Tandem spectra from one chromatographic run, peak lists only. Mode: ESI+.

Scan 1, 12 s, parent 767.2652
peaks = {483.1012: 100, 204.0865: 90, 427.0785: 69, 603.1466: 57, 138.0547: 39, 388.1068: 38, 321.0482: 37, 354.1091: 36, 168.0654: 36, 366.1380: 23}

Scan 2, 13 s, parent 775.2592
peaks = {362.0960: 100, 435.1260: 87, 264.0673: 23, 353.0900: 18, 436.1314: 12, 204.0848: 10, 138.0557: 9, 365.1057: 7, 363.0968: 7, 281.0710: 6}

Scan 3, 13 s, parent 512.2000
peaks = {365.1065: 100, 170.0933: 88, 138.0547: 37, 204.0867: 17, 186.0736: 13, 126.0539: 12, 366.1123: 11, 367.1088: 8, 263.0577: 7, 187.0791: 7}

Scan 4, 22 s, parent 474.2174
peaks = {132.1016: 100, 86.0967: 33, 163.0588: 10, 145.0504: 8, 133.1065: 6, 85.0284: 5, 87.1010: 5}

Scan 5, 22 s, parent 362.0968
peaks = {279.0392: 100, 182.0319: 98, 261.0267: 83, 191.0391: 82, 200.0425: 59, 201.0062: 55, 158.9959: 43, 170.9951: 41, 145.0500: 39, 219.0173: 38}

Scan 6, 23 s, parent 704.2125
peaks = {365.1050: 100, 362.0963: 34, 163.0597: 13, 366.1084: 7, 325.1130: 5, 353.0919: 4}

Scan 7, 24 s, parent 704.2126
peaks = {365.1050: 100, 362.0961: 38, 163.0598: 14, 366.1084: 6, 353.0913: 6, 325.1128: 6, 145.0492: 4}

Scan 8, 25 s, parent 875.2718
peaks = {362.0966: 100, 533.1537: 12, 363.1012: 7, 533.6566: 5, 353.0911: 5}

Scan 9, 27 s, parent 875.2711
peaks = {362.0974: 100, 533.1536: 12, 363.0990: 9, 533.6505: 6, 353.0909: 6}

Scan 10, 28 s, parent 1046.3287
peaks = {362.0968: 100, 533.1550: 50, 533.6533: 21, 365.1061: 16, 363.0985: 9, 325.1117: 7, 534.1570: 5, 163.0597: 5, 343.1257: 4}

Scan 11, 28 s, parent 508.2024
peaks = {120.0796: 100, 166.0859: 67, 121.0842: 14, 365.1057: 12, 167.0874: 7, 149.0582: 7, 131.0492: 4}

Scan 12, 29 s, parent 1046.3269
peaks = {362.0969: 100, 533.1537: 42, 533.6550: 21, 365.1055: 17, 363.1005: 16, 343.1215: 6, 163.0612: 6, 534.1633: 6, 325.1106: 6}

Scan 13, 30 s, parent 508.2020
peaks = {120.0805: 100, 166.0854: 69, 365.1054: 11, 167.0886: 8, 121.0844: 7, 166.1123: 4, 163.0571: 4}

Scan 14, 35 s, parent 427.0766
peaks = {279.0391: 100, 261.0262: 85, 177.0074: 30, 170.9982: 25, 237.0272: 25, 185.0092: 17, 195.0194: 17, 203.0199: 14, 219.0143: 13, 158.9964: 12}

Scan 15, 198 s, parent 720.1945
peaks = {183.1470: 100, 575.9231: 49, 112.0886: 42, 175.1200: 39, 199.0742: 30, 382.2577: 28, 576.2670: 27, 715.7266: 24, 694.2894: 24, 157.1076: 21}

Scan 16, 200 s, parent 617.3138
peaks = {540.0101: 100, 181.0633: 95, 157.1080: 84, 102.0553: 74, 393.9682: 53, 314.9917: 51, 575.9217: 47, 588.3438: 47, 126.0519: 44, 353.9708: 43}

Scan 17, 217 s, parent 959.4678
peaks = {286.1765: 100, 211.1438: 22, 183.1495: 15, 287.1793: 13, 385.2423: 6, 189.1249: 5}

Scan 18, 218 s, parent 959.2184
peaks = {286.1749: 100, 183.1489: 28, 211.1419: 27, 287.1790: 13, 859.1553: 6, 86.0965: 6, 212.1467: 5, 504.7659: 5, 858.4090: 5, 729.3535: 4}

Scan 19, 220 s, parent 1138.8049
peaks = {286.1756: 100, 287.1787: 17, 183.1523: 9, 233.1702: 9, 836.8864: 8, 1035.5126: 7, 1091.5944: 7, 262.1620: 7, 1074.7731: 7, 297.9951: 7}

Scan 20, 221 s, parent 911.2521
peaks = {286.1766: 100, 183.1503: 44, 233.1653: 34, 287.1777: 22, 211.1450: 21, 120.0795: 14, 261.1625: 11, 189.1268: 7, 86.0932: 7, 212.1472: 6}

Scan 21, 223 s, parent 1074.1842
peaks = {286.1765: 100, 287.1776: 23, 211.1420: 15, 189.1239: 10, 183.1489: 9, 979.7870: 6, 401.2379: 6, 902.7300: 6, 385.2468: 5, 774.9901: 5}

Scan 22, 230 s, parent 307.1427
peaks = {209.0694: 100, 191.0571: 14, 173.0476: 12, 155.0381: 10, 227.0774: 8, 210.0735: 7, 131.0007: 7, 156.0759: 4}

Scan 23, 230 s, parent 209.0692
peaks = {209.0693: 100, 191.0584: 26, 155.0405: 15, 173.0500: 6, 155.9675: 6, 84.9570: 5, 174.0582: 5, 146.9975: 5, 206.9847: 5, 131.0577: 5}

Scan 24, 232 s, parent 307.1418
peaks = {209.0685: 100, 191.0574: 49, 156.0753: 33, 227.0812: 16, 155.0357: 15, 173.0485: 11, 131.0033: 10, 210.0740: 9, 215.0328: 8, 154.0644: 8}

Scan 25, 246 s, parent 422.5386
peaks = {167.0202: 100, 149.0051: 71, 332.9738: 69, 227.0395: 68, 235.0164: 65, 412.1008: 62, 364.8448: 52, 247.1718: 48, 126.0016: 47, 377.0241: 47}

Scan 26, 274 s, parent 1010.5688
peaks = {325.1858: 100, 197.1275: 86, 862.4803: 80, 396.2221: 78, 169.1324: 70, 183.1505: 67, 509.3061: 65, 572.3298: 64, 205.1185: 61, 622.3943: 60}

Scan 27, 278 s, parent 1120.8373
peaks = {226.1185: 100, 410.2372: 69, 268.1694: 49, 340.1622: 38, 473.2431: 38, 318.1443: 37, 211.1460: 34, 183.1477: 33, 245.1293: 32, 367.2315: 30}

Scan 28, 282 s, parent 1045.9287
peaks = {226.1210: 100, 169.0961: 51, 340.1637: 48, 566.3345: 41, 245.1281: 39, 410.2408: 35, 211.1423: 31, 473.2398: 29, 453.2451: 29, 578.3225: 29}

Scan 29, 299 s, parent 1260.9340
peaks = {226.1181: 100, 436.2574: 51, 211.1440: 44, 367.2337: 40, 410.2389: 38, 268.1632: 35, 198.1230: 35, 183.1482: 29, 598.3070: 24, 473.2383: 24}

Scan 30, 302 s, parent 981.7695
peaks = {226.1187: 100, 211.1440: 51, 183.1479: 50, 129.1045: 33, 198.1256: 24, 217.1352: 22, 452.2820: 21, 169.1325: 21, 323.1768: 19, 946.5239: 19}

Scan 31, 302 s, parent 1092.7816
peaks = {226.1169: 100, 183.1486: 57, 211.1432: 42, 268.1619: 27, 340.1603: 24, 354.1760: 21, 327.1654: 19, 436.2523: 19, 323.1713: 19, 410.2351: 18}

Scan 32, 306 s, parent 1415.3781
peaks = {341.1800: 100, 226.1175: 97, 1408.0991: 44, 1408.1865: 42, 1407.8781: 42, 436.2533: 31, 1407.8104: 27, 129.1004: 23, 1245.6636: 23, 211.1431: 21}

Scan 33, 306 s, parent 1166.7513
peaks = {226.1191: 100, 436.2545: 48, 211.1430: 48, 183.1495: 46, 624.3749: 28, 323.1721: 28, 598.3022: 26, 309.1567: 26, 101.0706: 24, 1059.6134: 24}

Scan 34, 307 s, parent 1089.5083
peaks = {226.1172: 100, 211.1413: 63, 436.2510: 44, 268.1650: 37, 183.1487: 30, 367.2328: 30, 578.3057: 29, 410.2416: 28, 340.1613: 26, 129.0975: 19}

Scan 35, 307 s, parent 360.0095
peaks = {237.0998: 100, 255.1104: 17, 201.0803: 13, 183.0686: 10, 219.0842: 8, 140.0051: 6, 233.0664: 6, 331.2134: 6, 205.0003: 5, 119.0828: 5}

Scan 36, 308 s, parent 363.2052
peaks = {237.1008: 100, 219.0894: 22, 201.0798: 12, 238.1042: 11, 183.0690: 8, 255.1101: 8}

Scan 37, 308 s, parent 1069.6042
peaks = {226.1191: 100, 183.1499: 48, 211.1439: 42, 436.2539: 40, 624.3730: 29, 470.2480: 29, 323.1743: 28, 640.3773: 26, 354.1781: 25, 598.3022: 25}

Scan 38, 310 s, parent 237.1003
peaks = {237.1008: 100, 219.0900: 40, 201.0770: 12, 183.0668: 10, 185.0471: 3, 167.0219: 2, 159.9845: 2, 178.0734: 2, 178.1185: 2, 202.0837: 2}

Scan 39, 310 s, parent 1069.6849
peaks = {226.1169: 100, 354.1740: 47, 436.2558: 37, 211.1418: 36, 640.3727: 31, 183.1488: 30, 598.3030: 28, 110.0716: 27, 169.1323: 27, 511.2944: 25}

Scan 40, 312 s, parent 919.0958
peaks = {226.1178: 100, 183.1476: 43, 211.1435: 41, 323.1698: 30, 453.2465: 24, 198.1235: 23, 511.2852: 22, 226.1542: 22, 624.3647: 20, 286.1360: 19}

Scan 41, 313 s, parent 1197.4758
peaks = {226.1182: 100, 268.1292: 76, 286.1402: 63, 436.2534: 52, 399.2251: 49, 381.2164: 48, 211.1438: 37, 327.1644: 37, 598.3002: 35, 1060.5823: 34}

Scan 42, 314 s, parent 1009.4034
peaks = {226.1172: 100, 183.1481: 39, 211.1440: 38, 198.1284: 37, 268.1651: 31, 354.1741: 23, 246.1339: 22, 169.1314: 22, 217.1308: 20, 101.0721: 20}

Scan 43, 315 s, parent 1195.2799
peaks = {226.1180: 100, 268.1295: 69, 399.2239: 57, 436.2545: 56, 286.1397: 45, 381.2114: 38, 183.1492: 37, 101.0712: 32, 470.2410: 30, 198.1236: 29}

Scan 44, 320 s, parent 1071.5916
peaks = {226.1175: 100, 211.1472: 75, 640.3765: 34, 183.1484: 33, 198.1252: 29, 325.1851: 27, 354.1731: 25, 511.2816: 22, 323.1710: 22, 721.4230: 21}

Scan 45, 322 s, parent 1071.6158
peaks = {226.1181: 100, 211.1424: 42, 183.1493: 36, 227.1240: 30, 436.2487: 30, 470.2440: 25, 169.1360: 17, 598.3007: 16, 511.2847: 16, 640.8824: 16}

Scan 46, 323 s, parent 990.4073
peaks = {226.1197: 100, 183.1492: 35, 211.1467: 31, 640.3700: 28, 226.1546: 25, 159.0895: 23, 110.0685: 22, 260.1048: 21, 697.3690: 20, 327.1657: 19}

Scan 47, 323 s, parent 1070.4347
peaks = {226.1195: 100, 183.1496: 53, 436.2516: 39, 211.1399: 34, 572.3287: 29, 323.1713: 24, 598.2936: 24, 426.2314: 19, 268.1689: 18, 227.1178: 17}

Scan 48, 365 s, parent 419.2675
peaks = {265.1317: 100, 247.1209: 62, 229.1102: 18, 211.1007: 12, 266.1345: 11, 283.1429: 10, 248.1260: 5}

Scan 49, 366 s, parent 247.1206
peaks = {247.1197: 100, 229.1085: 25, 211.1017: 16, 146.9959: 7, 212.1053: 7, 119.0183: 5, 195.1127: 5, 92.0576: 4, 95.0234: 4, 123.0975: 4}

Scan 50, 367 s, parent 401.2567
peaks = {265.1310: 100, 247.1210: 64, 229.1118: 18, 211.0981: 13, 283.1415: 13, 266.1337: 10, 249.1554: 6, 248.1243: 5, 267.1370: 4}

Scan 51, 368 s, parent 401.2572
peaks = {265.1313: 100, 247.1209: 56, 229.1119: 23, 211.1015: 20, 266.1347: 11, 283.1451: 11, 327.1865: 5, 249.1484: 4}

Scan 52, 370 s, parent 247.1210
peaks = {229.1117: 100, 124.0815: 61, 211.0975: 45, 213.1281: 39, 171.0453: 38, 143.0047: 35, 107.0708: 29, 217.0719: 27, 127.0083: 25, 102.9674: 25}

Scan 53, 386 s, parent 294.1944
peaks = {275.1532: 100, 167.0209: 99, 257.1439: 40, 223.0477: 38, 130.9995: 29, 239.1317: 25, 149.0108: 24, 257.2093: 20, 240.1293: 15, 201.1868: 12}

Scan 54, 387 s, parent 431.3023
peaks = {223.0486: 100, 275.1527: 95, 349.1885: 70, 331.1795: 69, 149.0115: 55, 167.0237: 49, 112.0269: 48, 131.0035: 43, 293.1627: 35, 294.1935: 29}

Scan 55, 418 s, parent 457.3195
peaks = {275.1527: 100, 293.1633: 38, 257.1419: 26, 239.1326: 13, 276.1544: 12, 294.1675: 7, 311.1747: 5, 277.1836: 4}

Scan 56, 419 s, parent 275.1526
peaks = {275.1523: 100, 257.1410: 27, 239.1342: 26, 258.1443: 6, 240.1383: 3, 143.0038: 3, 223.1561: 2, 96.9954: 2, 189.0728: 2, 179.0717: 2}

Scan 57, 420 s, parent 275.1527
peaks = {275.1526: 100, 257.1410: 27, 239.1302: 17, 258.1434: 7, 223.1511: 3, 110.0869: 2, 137.0183: 2, 183.0443: 2, 149.0228: 2, 240.1333: 2}

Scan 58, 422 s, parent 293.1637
peaks = {275.1503: 100, 293.1633: 43, 239.1316: 26, 257.1412: 21, 276.1543: 13, 277.1495: 7, 107.0871: 6, 259.1505: 4}

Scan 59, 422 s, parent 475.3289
peaks = {275.1529: 100, 293.1621: 53, 257.1400: 21, 276.1566: 7, 239.1330: 5}

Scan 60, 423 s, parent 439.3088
peaks = {275.1512: 100, 293.1625: 51, 257.1407: 24, 239.1314: 11, 276.1582: 10, 311.1718: 7, 294.1657: 6, 258.1474: 5, 240.1379: 4, 437.1830: 4}

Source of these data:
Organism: Homo sapiens
Acquired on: maXis
Clinical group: healthy
Extract: methanol-water (4:1)
Method: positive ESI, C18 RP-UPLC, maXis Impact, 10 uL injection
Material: breast milk
